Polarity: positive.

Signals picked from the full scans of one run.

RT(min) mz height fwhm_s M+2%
10.11 360.313 9.1e0 4 -
10.13 730.295 2.8e1 14 -
10.13 367.157 2.1e1 5 -
10.13 143.961 2.0e1 6 -
10.15 159.968 1.7e1 7 -
10.15 111.981 1.5e1 6 -
10.16 156.984 1.6e1 4 -
10.16 169.979 1.3e1 4 -
10.18 117.970 1.0e1 3 -
10.20 354.283 1.7e1 4 -
10.21 139.991 3.2e1 5 -
10.21 695.410 9.1e0 4 -
10.22 112.519 1.6e1 13 -
10.22 112.967 1.6e1 3 -
10.22 677.391 1.1e1 3 -
10.22 497.319 3.6e1 10 -
10.22 261.227 1.9e1 9 -
10.22 335.267 1.7e1 6 -
10.22 102.093 1.3e1 21 -
10.23 367.150 2.5e1 4 -
10.23 241.892 1.9e1 6 -
10.23 460.278 1.1e1 5 -
10.24 140.995 1.7e1 8 -
10.24 360.325 1.6e1 3 -
10.27 130.970 4.1e1 15 -
10.27 368.152 1.2e1 4 -
10.27 117.964 1.0e1 5 -
10.27 184.987 2.0e1 5 -
10.27 101.073 9.9e0 2 -
10.30 139.988 3.0e1 6 -
10.31 112.961 1.5e1 9 -
10.31 112.522 1.4e1 5 -
10.33 128.955 5.6e1 23 -
10.33 100.012 1.2e1 11 -
10.33 171.998 1.2e1 6 -
10.34 111.985 2.3e1 9 -
10.34 140.999 1.5e1 5 -
10.34 158.003 1.5e1 6 -
10.34 346.303 1.4e1 6 -
10.35 112.967 1.7e1 4 -
10.35 187.969 1.1e1 3 -
10.35 153.984 1.0e1 4 -
10.36 114.977 9.1e0 6 -
10.38 730.290 3.9e1 4 -
10.38 100.511 3.4e1 69 -
10.38 159.971 1.4e1 5 -
10.39 165.988 1.7e1 3 -
10.40 128.956 4.2e1 39 -
10.41 367.152 3.3e1 4 -
10.41 223.995 9.1e0 5 -
10.42 241.888 2.2e1 5 -
10.42 733.308 9.0e0 9 -
10.43 497.313 3.6e1 6 -
10.43 112.520 1.5e1 6 -
10.45 335.265 3.1e1 12 -
10.45 117.966 1.2e1 5 -
10.46 730.302 4.3e1 13 -
10.47 367.157 3.3e1 6 -
10.47 695.416 2.3e1 4 -
10.47 368.154 1.6e1 3 -
10.49 261.226 2.8e1 3 -
10.49 366.160 1.7e1 3 -
10.49 699.367 4.5e1 4 -
10.49 730.294 4.4e1 5 -
10.49 186.964 3.7e1 3 -
10.49 659.378 2.3e1 18 -
10.51 110.020 4.3e1 63 -
10.52 476.284 5.8e1 11 -
10.52 154.994 2.3e1 6 -
10.52 100.015 1.0e1 4 -
10.53 519.336 4.5e1 8 -
10.53 695.430 1.7e1 8 -
10.53 258.893 1.1e1 3 -
10.53 140.960 9.1e0 4 -
10.54 367.149 2.9e1 4 -
10.54 143.964 2.8e1 18 -
10.54 112.961 1.4e1 5 -
10.54 113.018 2.1e1 7 -
10.55 115.969 2.5e1 25 -
10.56 476.290 5.6e1 14 -
10.56 497.321 3.6e1 14 -
10.56 111.983 1.6e1 8 -
10.56 169.981 1.5e1 8 -
10.57 660.396 1.1e1 4 -
10.58 694.413 5.4e1 13 -
10.59 731.317 1.7e1 4 -
10.59 367.663 1.2e1 4 -
10.59 101.072 1.0e1 6 -
10.60 368.151 1.5e1 3 -
10.60 159.974 1.0e1 4 -
10.60 660.372 8.1e0 4 -
10.61 114.976 1.1e1 7 -
10.63 139.991 3.5e1 14 -
10.63 520.269 2.3e1 5 -
10.63 112.518 1.6e1 8 -
10.63 138.977 1.0e1 3 -
10.64 115.969 3.6e1 17 -
10.64 158.009 1.5e1 6 -
10.65 519.333 5.2e1 3 -
10.66 117.960 1.3e1 3 -
